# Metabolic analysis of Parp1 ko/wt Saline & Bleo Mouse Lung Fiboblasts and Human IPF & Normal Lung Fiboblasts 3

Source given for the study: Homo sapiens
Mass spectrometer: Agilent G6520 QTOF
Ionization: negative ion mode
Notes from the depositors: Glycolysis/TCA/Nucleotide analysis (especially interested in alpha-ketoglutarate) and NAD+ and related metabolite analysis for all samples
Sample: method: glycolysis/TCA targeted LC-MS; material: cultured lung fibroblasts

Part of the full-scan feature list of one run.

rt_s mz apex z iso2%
951 437.073 2.2e4 - -
951 436.076 5.5e3 - -
951 647.463 3.6e3 1 -
954 645.447 4.6e3 1 -
964 386.016 5.2e3 - -
968 328.057 5.1e4 1 7
968 128.035 4.7e3 - -
970 306.076 5.6e5 1 6
970 635.140 2.6e4 1 16
971 657.122 8.9e3 1 -
971 143.046 5.4e3 - -
972 344.031 2.1e4 1 15
972 272.088 2.1e4 - -
972 673.096 7.7e3 1 22
973 651.113 1.1e4 1 -
977 401.989 4.6e3 1 -
980 248.972 8.9e3 - -
986 309.098 3.7e3 - -
990 247.041 4.0e3 - -
997 172.957 5.1e3 - -
1001 174.040 1.4e4 - -
1005 187.096 4.2e3 - -
1006 147.029 1.4e4 1 -
1006 129.019 3.9e3 - -
1008 613.137 9.9e3 1 9
1010 135.028 9.0e3 - -
1012 133.013 1.3e5 1 -
1012 115.003 2.7e4 1 -
1012 71.014 5.7e3 - -
1012 275.020 5.1e3 - -
1012 629.133 4.4e3 1 7
1014 586.093 4.9e3 1 -
1019 171.006 1.0e4 1 -
1021 229.011 3.6e4 1 -
1025 265.042 1.6e4 - -
1026 489.040 5.8e3 1 10
1027 289.032 2.1e4 - -
1027 357.087 7.7e3 1 -
1027 549.059 4.0e3 1 -
1027 261.032 3.9e3 - -
1028 96.969 1.1e4 - -
1028 316.980 6.3e3 1 39
1028 541.031 4.7e3 - -
1028 138.980 4.2e3 - -
1029 259.022 1.4e5 1 -
1029 519.050 1.6e4 1 5
1029 356.991 1.1e4 - -
1029 199.000 4.5e3 - -
1030 784.147 5.3e3 1 -
1031 606.073 6.8e4 1 7
1032 557.005 5.3e3 - -
1033 628.056 7.0e3 1 8
1033 332.954 6.4e3 - -
1033 146.045 5.8e3 - -
1034 644.030 8.2e3 1 18
1034 302.533 5.6e3 - -
1034 582.072 3.9e3 - -
1036 322.044 2.4e4 - -
1038 565.046 7.0e4 1 5
1038 587.027 7.2e3 - -
1039 603.002 9.1e3 - -
1040 425.078 5.3e3 1 16
1044 404.013 7.9e3 - -
1045 346.055 2.7e5 1 2
1045 419.987 9.1e3 - -
1045 384.010 7.2e3 1 11
1045 368.036 6.6e3 1 -
1045 715.097 6.6e3 1 10
1046 693.116 2.7e4 1 8
1046 731.072 1.0e4 1 13
1046 421.984 4.6e3 - -
1046 428.057 4.3e3 1 -
1046 406.011 3.8e3 1 -
1048 670.090 1.2e4 1 7
1048 275.087 7.7e3 1 -
1050 323.028 7.5e4 1 3
1051 444.030 1.6e4 - -
1051 466.012 4.6e3 1 -
1052 481.985 6.5e3 1 12
1054 421.002 7.2e3 - -
1062 154.932 3.7e3 - -
1069 216.928 1.0e4 - -
1069 198.917 4.7e3 - -
1069 168.990 4.2e3 - -
1071 352.859 5.2e3 - -
1071 314.902 4.2e3 - -
1072 176.937 9.9e3 - -
1072 450.835 4.0e3 - -
1074 174.946 2.0e4 - -
1074 194.946 1.1e4 - -
1075 96.969 9.2e3 - -
1076 232.902 1.6e4 - -
1076 214.892 4.1e3 - -
1078 330.878 7.8e3 - -
1078 558.062 4.9e3 - -
1078 368.833 4.3e3 - -
1078 466.809 3.9e3 - -
1087 991.484 4.5e3 - -
1088 991.685 4.3e3 - -
1089 134.894 1.3e4 - -
